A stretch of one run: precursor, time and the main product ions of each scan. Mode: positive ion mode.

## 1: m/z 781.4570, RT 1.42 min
vs over 50%: 185.134. s 20 to 50%: 115.090,136.080,140.111,226.125. m 5 to 20%: 70.068,84.048,102.059,247.114,296.166.

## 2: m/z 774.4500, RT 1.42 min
vs over 50%: 140.111,185.134. s 20 to 50%: 70.068,115.091,136.080. m 5 to 20%: 84.048,186.136,226.124,247.115,564.401.

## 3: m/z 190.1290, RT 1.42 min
vs over 50%: 118.070,120.085,134.101. s 20 to 50%: 91.058,106.070,107.075,119.077,132.084,148.116,174.095.

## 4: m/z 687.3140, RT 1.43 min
vs over 50%: 303.075,407.229,687.311. s 20 to 50%: 408.233,409.243,569.282,669.304,670.309. m 5 to 20%: 389.214,521.177.

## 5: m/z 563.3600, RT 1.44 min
vs over 50%: 182.120,270.153. s 20 to 50%: 105.074,108.088,122.063,145.106,157.092,172.117,188.114,211.157.

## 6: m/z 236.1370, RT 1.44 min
vs over 50%: 118.069,119.076. s 20 to 50%: 91.057,103.058,120.084. m 5 to 20%: 77.042,92.063,105.072,122.102,172.118.

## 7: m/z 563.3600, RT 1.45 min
vs over 50%: 91.056,182.123,270.159. s 20 to 50%: 105.074,131.089,157.105,209.136,225.169,226.132,271.161.

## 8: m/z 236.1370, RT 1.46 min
vs over 50%: 118.070,119.076. s 20 to 50%: 103.059,120.084. m 5 to 20%: 91.059,104.058,105.073,106.064,122.102,156.086.

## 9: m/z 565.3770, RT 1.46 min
vs over 50%: 70.068,136.113,169.109,182.122,211.156,225.167,253.164. s 20 to 50%: 93.073,119.089,159.118.

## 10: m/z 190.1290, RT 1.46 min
vs over 50%: 120.084,134.101. s 20 to 50%: 91.057,106.069,107.077,118.070,119.076,121.092,132.084. m 5 to 20%: 148.117.

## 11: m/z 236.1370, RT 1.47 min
vs over 50%: 118.068,119.077. s 20 to 50%: 91.058,103.059,120.082. m 5 to 20%: 79.058,92.063,122.099,156.088,179.090.

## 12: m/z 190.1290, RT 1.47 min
vs over 50%: 120.085,134.101. s 20 to 50%: 106.068,107.077,118.070,121.093. m 5 to 20%: 91.058,119.078,122.099,148.116.

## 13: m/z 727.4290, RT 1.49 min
vs over 50%: 182.123,253.166. s 20 to 50%: 70.069,136.117,184.137,211.155,225.169,235.155,451.303. m 5 to 20%: 234.119.

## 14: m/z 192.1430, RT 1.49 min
vs over 50%: 120.085,134.101. s 20 to 50%: 106.070,107.077,121.092. m 5 to 20%: 91.058,94.068,118.071,119.077,148.116.

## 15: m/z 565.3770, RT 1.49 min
vs over 50%: 70.068,105.073,131.090,136.116,182.122,253.167. s 20 to 50%: 93.072,145.103,183.124,211.152.

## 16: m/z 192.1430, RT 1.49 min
vs over 50%: 120.085,134.101. s 20 to 50%: 106.068,107.078,121.092. m 5 to 20%: 91.058,118.069,119.077,122.099,148.117.

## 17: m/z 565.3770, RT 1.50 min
vs over 50%: 70.069,136.115,182.121. s 20 to 50%: 105.073,131.091,143.090,156.093,195.122,253.168,286.145.

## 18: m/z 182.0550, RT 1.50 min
vs over 50%: 107.040,134.050. s 20 to 50%: 108.044,165.073. m 5 to 20%: 109.056,115.058,128.066,150.005,152.067,167.078.

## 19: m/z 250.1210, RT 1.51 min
vs over 50%: 134.051. s 20 to 50%: 165.028,182.055. m 5 to 20%: 107.039,109.055,135.053,150.005,167.030.

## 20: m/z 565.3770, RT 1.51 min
vs over 50%: 182.123. s 20 to 50%: 70.071,91.058,147.122,155.089,164.115,169.106,173.100,183.125,225.169.

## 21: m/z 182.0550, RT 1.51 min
vs over 50%: 134.050. s 20 to 50%: 107.039,150.005. m 5 to 20%: 80.027,94.069,109.055,115.058,152.064,153.072,165.075.

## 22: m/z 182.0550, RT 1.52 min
vs over 50%: 107.040,134.050. s 20 to 50%: 94.073,108.047,108.081,109.054,115.058,128.063,152.068,165.076.

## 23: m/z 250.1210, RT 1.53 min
vs over 50%: 134.051. s 20 to 50%: 165.028,182.055. m 5 to 20%: 107.040,109.055,150.003.

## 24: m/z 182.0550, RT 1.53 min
vs over 50%: 134.051,165.075. s 20 to 50%: 98.989,107.043,136.105,140.058,141.075,149.999,153.071,166.077.

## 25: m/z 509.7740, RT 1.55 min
vs over 50%: 170.159. s 20 to 50%: 136.080,182.158,198.154,198.228,210.155. m 5 to 20%: 84.048,91.058,100.116,107.052.

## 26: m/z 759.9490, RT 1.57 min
vs over 50%: 140.112,185.134. s 20 to 50%: 70.069,136.080,183.154. m 5 to 20%: 86.101,115.091,211.149,226.126,296.168.

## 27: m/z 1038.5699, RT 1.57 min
vs over 50%: 198.227,199.230. s 20 to 50%: 136.082,278.124,354.283,355.289. m 5 to 20%: 313.123,341.286,456.332,507.352.

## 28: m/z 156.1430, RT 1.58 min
vs over 50%: 115.057. s 20 to 50%: 91.056,128.065. m 5 to 20%: 82.068,86.066,89.043,112.019,116.064,129.073,141.073.

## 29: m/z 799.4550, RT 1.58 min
vs over 50%: 102.060,140.110,185.135. s 20 to 50%: 84.048,136.082,241.175,799.443. m 5 to 20%: 70.070,595.333,647.379.

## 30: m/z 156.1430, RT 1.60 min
vs over 50%: 115.058. s 20 to 50%: 117.060,128.064,129.073. m 5 to 20%: 86.066,141.077,142.085,143.072,153.071,154.086.

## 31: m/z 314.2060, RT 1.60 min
vs over 50%: 97.068,98.063,110.064,112.080,114.095,166.130,182.122. s 20 to 50%: 94.070,122.099,156.144.

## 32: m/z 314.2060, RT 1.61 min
vs over 50%: 98.064,110.064,111.084,112.080,114.095,122.100,156.142,182.123. s 20 to 50%: 138.097,166.131.

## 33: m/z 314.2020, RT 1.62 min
vs over 50%: 96.081,106.054,110.065,112.080,114.096,120.083,122.101,166.128,182.122,208.139.

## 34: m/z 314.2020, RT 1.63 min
vs over 50%: 91.058,93.073,98.067,106.053,114.095,122.103,156.142,166.127,182.123. s 20 to 50%: 112.080.

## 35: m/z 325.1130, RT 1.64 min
vs over 50%: 165.056,182.004,195.011,209.881. s 20 to 50%: 123.005,137.020,141.983,223.036,227.889,279.108.

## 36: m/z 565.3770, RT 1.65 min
vs over 50%: 91.058,182.122,253.162. s 20 to 50%: 70.067,136.117,143.089,169.103,183.123,211.156,212.113.

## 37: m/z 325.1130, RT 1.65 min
vs over 50%: 137.021,165.053,182.001,195.010,209.880. s 20 to 50%: 77.041,123.006,141.982,207.099,227.887.

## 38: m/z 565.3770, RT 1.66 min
vs over 50%: 70.073,105.072,145.105,164.111,182.121,183.126,253.166. s 20 to 50%: 119.088,155.092,225.171.

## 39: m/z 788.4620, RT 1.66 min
vs over 50%: 136.079,140.111,185.133,226.126. s 20 to 50%: 70.069,115.089,154.127,199.148,403.087. m 5 to 20%: 186.139.

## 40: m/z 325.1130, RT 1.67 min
vs over 50%: 123.006,137.021,182.001,209.880. s 20 to 50%: 141.982,155.088,165.056,227.890,265.090,279.107.

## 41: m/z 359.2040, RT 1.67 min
vs over 50%: 97.080,103.058,211.150,359.205. s 20 to 50%: 245.135. m 5 to 20%: 79.057,107.053,109.080,153.070,212.154.

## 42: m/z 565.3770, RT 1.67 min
vs over 50%: 182.123. s 20 to 50%: 70.069,93.071,105.074,136.114,143.090,157.107,164.111,253.167,451.303.

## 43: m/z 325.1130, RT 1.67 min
vs over 50%: 182.001,209.878. s 20 to 50%: 95.090,97.080,123.004,137.023,141.983,165.050,179.068,227.892.

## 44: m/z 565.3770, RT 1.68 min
vs over 50%: 70.068,145.104,157.105,181.108,182.119,183.122,225.167,253.165. s 20 to 50%: 105.078,193.108.

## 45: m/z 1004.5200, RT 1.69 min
vs over 50%: 184.212. s 20 to 50%: 233.097,275.109,285.262,484.292,555.339,600.354,969.470. m 5 to 20%: 261.092,753.407.

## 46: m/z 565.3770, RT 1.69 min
vs over 50%: 119.086,157.106,182.123,253.169. s 20 to 50%: 70.069,136.116,155.091,183.120,211.111,451.312.

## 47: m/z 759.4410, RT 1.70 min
vs over 50%: 140.111,185.134. s 20 to 50%: 70.069,136.080,168.109,197.133,214.115,226.126. m 5 to 20%: 100.043,229.162.

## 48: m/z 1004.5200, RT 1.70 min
vs over 50%: 184.213. s 20 to 50%: 233.097,327.276,600.355. m 5 to 20%: 209.187,275.109,285.266,822.454,951.469,969.479.

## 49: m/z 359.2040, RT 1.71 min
vs over 50%: 211.149,359.203. s 20 to 50%: 245.135. m 5 to 20%: 103.058,153.070,165.143,212.152. w up to 5%: 131.052,313.196.

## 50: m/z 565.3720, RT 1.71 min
vs over 50%: 91.059,105.072,119.090,131.086,133.103,143.086,145.103,157.106,182.119,253.164.

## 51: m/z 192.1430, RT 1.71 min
vs over 50%: 120.085,134.100. s 20 to 50%: 105.073,106.069,107.075,121.092,135.107. m 5 to 20%: 77.043,91.056,118.070.

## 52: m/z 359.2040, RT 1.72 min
vs over 50%: 97.080,103.058,211.150,359.205. s 20 to 50%: 245.134. m 5 to 20%: 79.058,107.052,109.079,131.053,153.071.

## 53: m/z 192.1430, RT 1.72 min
vs over 50%: 120.084,134.101. s 20 to 50%: 105.074,106.069. m 5 to 20%: 77.042,79.056,91.058,103.057,119.075,121.093.

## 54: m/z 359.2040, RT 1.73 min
vs over 50%: 211.150,359.203. s 20 to 50%: 245.135. m 5 to 20%: 153.072,186.132,199.128,212.152. w up to 5%: 103.059,165.141,246.139.

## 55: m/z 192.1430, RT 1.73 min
vs over 50%: 120.084,134.101. s 20 to 50%: 105.074,106.070. m 5 to 20%: 79.057,91.058,107.076,118.068,121.091,122.098.

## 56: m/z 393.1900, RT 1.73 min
vs over 50%: 103.058,245.135,393.191. s 20 to 50%: 97.080. m 5 to 20%: 79.058,95.064,107.054,131.053,199.128,246.140.

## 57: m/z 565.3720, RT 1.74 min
vs over 50%: 70.068,122.064,131.088,133.105,145.102,174.096,174.129,182.123,188.114. s 20 to 50%: 199.153.

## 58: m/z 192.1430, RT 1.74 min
vs over 50%: 120.085,134.101. s 20 to 50%: 105.073,106.069,107.077,121.092. m 5 to 20%: 91.058,118.069,119.078,122.099.

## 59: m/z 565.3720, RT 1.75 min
vs over 50%: 94.068,100.079,120.087,133.102,143.086,147.124,185.094,211.153,223.155,286.148.

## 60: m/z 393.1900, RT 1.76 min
vs over 50%: 97.080,103.058,245.135,393.191. m 5 to 20%: 77.043,79.057,107.053,131.053,153.072,246.141.
